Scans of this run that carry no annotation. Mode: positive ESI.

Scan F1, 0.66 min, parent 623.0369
540.007 100
623.032 75
558.016 29
477.988 29
393.970 25
475.994 23
455.989 21
331.956 20
413.975 20
351.961 17
289.945 15
415.973 13
541.002 10
287.952 10

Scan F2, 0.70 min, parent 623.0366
540.007 100
623.031 61
558.017 34
477.990 33
475.989 27
393.971 27
455.987 21
331.954 19
351.961 16
413.977 14
541.010 14
289.947 10
415.973 10
269.940 10

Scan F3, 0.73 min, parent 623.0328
540.005 100
623.031 72
477.990 41
558.015 37
393.968 23
331.955 22
475.993 22
413.974 21
455.987 18
125.990 15
541.006 11
274.934 11
415.974 10
289.942 10

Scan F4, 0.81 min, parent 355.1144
163.039 100
135.042 50
164.073 43
136.070 39
145.028 16
117.032 11
165.074 7
283.129 7
329.094 6
227.097 5

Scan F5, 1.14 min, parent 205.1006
118.064 100
146.060 51
144.080 49
143.071 38
132.080 29
115.054 19
170.058 14
142.068 10
117.063 9
130.070 9
116.051 6
135.084 6
119.073 4
159.088 4

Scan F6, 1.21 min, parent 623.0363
540.006 100
623.031 74
477.989 44
558.015 33
393.973 27
475.991 20
331.957 20
455.987 18
413.984 13
269.940 13
541.011 13
415.975 12
351.964 11
290.932 11

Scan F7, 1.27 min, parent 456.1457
420.122 100
421.112 94
229.101 59
271.109 47
276.087 42
301.123 40
275.107 40
255.111 35
318.105 33
317.111 33
302.108 26
387.121 25
290.107 25
259.112 22

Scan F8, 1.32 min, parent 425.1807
425.179 100
163.041 6
203.042 5
98.974 5
261.090 5
423.185 4
237.045 4
411.191 4
299.129 3
321.109 3

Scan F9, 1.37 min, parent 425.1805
425.176 100
235.120 6
120.079 5
280.266 5
364.156 5
272.082 4
423.198 3

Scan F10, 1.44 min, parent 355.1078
163.040 100
271.110 31
135.045 22
145.030 19
164.043 10
117.032 10
257.096 9
243.113 9
290.104 8
244.100 7
306.105 7
272.108 6
214.076 5
215.111 4

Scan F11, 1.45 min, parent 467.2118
465.194 100
467.208 41
296.119 10
302.079 9
407.197 8
433.174 8
283.085 8
207.977 8
127.102 6
306.145 5
166.062 5
193.096 5
289.109 5
429.137 5

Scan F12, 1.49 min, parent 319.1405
319.137 100
261.132 32
156.100 2
262.141 1
263.086 1
317.157 1

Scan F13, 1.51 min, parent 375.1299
215.125 100
163.044 90
373.160 77
357.102 71
319.138 62
180.043 52
159.078 43
327.095 42
228.048 39
177.063 34
213.077 34
320.149 34

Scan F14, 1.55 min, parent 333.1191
333.115 100
275.112 38
292.270 9
152.993 9
290.094 9
315.103 8
317.122 6
141.067 6
120.067 5
160.056 5

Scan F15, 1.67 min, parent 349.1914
195.083 100
237.095 95
241.084 73
254.117 63
120.076 58
240.092 57
196.088 50
269.083 49
220.095 48
223.076 48
238.096 47
191.097 46
193.093 46
287.087 44

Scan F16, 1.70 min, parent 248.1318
121.030 100
248.129 62
110.095 61
91.053 59
93.069 37
111.096 7
122.028 7
123.040 5

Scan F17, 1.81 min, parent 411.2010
411.198 100
409.185 73
408.196 7
98.973 2
407.189 2
350.190 2
186.055 1
291.160 1
91.053 1
329.098 1
232.012 1
153.057 1
159.005 1
286.140 1

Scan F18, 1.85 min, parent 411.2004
409.184 100
411.197 51
407.190 2
350.188 2
231.130 1
408.191 1
281.079 1
247.062 1
107.082 1
203.057 1
216.990 1
324.121 1

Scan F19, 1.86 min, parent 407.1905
407.189 100
349.173 21
119.086 17
107.084 13
98.967 12
149.102 12
133.106 11
130.086 11
216.018 10
120.082 10
305.109 9
159.005 8
263.108 8
289.112 8

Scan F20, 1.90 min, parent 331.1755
331.174 100
249.118 14
111.081 7
294.126 5
243.174 5
121.100 5
136.073 3
250.087 3
329.163 3

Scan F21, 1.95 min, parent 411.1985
411.198 100
409.182 25
285.086 6
331.091 5
275.041 5
349.121 5
301.129 4
184.060 4
224.062 4
292.096 4
145.028 4
307.076 4
341.074 3
364.144 3

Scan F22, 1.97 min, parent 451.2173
451.217 100
329.068 58
299.056 45
393.212 23
395.071 21
449.216 21
300.062 18
339.084 18
383.077 17
431.097 17
413.091 17
311.058 13
274.115 13
301.109 11

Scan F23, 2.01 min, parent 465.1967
465.194 100
407.187 26
129.104 10
287.112 9
147.042 8
255.107 8
301.126 8
138.064 8
463.228 6
124.036 6
207.061 6
306.116 5
120.078 5
319.138 5

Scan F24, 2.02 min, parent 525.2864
525.287 100
177.056 10
491.162 5
145.026 3
492.165 3
523.261 3
521.272 2
207.070 2
219.104 2
268.149 1
342.148 1
246.125 1
329.116 1
301.120 1

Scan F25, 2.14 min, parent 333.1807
291.146 100
259.121 87
284.115 33
302.132 32
292.147 20
285.116 18
245.093 18
303.125 17
230.094 14
257.103 13
260.125 11
113.069 9
242.099 9
250.081 9

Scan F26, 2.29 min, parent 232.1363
232.134 100
105.031 61
110.096 48
93.067 43
91.052 27
106.034 7
92.058 3
94.072 3
108.084 3
95.070 1

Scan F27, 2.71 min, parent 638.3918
124.111 100
638.387 93
458.326 88
142.125 62
460.338 53
268.084 34
636.374 27
476.340 24
459.334 20
239.151 12
477.337 12
124.037 12
238.146 11
461.350 11

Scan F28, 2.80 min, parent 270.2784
270.281 100
133.100 19
105.070 17
131.086 16
227.179 16
107.085 13
119.087 12
213.167 12
93.066 10
197.134 10
143.086 10
157.104 9
158.107 9
145.107 8

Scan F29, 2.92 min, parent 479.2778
477.239 100
185.030 30
109.100 29
283.102 29
209.122 28
176.079 27
111.114 26
146.056 26
269.191 25
313.186 24
265.241 23
145.090 22
149.097 22
217.153 20

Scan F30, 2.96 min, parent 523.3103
345.240 100
521.255 68
343.220 64
465.210 58
289.054 38
371.122 34
245.236 31
520.237 30
341.211 29
428.180 27
203.053 26
293.247 26
405.266 26
275.241 25

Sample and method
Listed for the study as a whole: Solanum lycopersicum, Capsicum annuum, Solanum umbelliferum
Mass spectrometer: micrOTOF-Q II
Material: yellow leaf
Extract: ethyl acetate:methanol:water 2:2:1
Dataset: 3D Nightshades MTQ
Keywords: Plant, Metabolomics, Untargeted Metabolomics, GNPS, Nightshade
MassIVE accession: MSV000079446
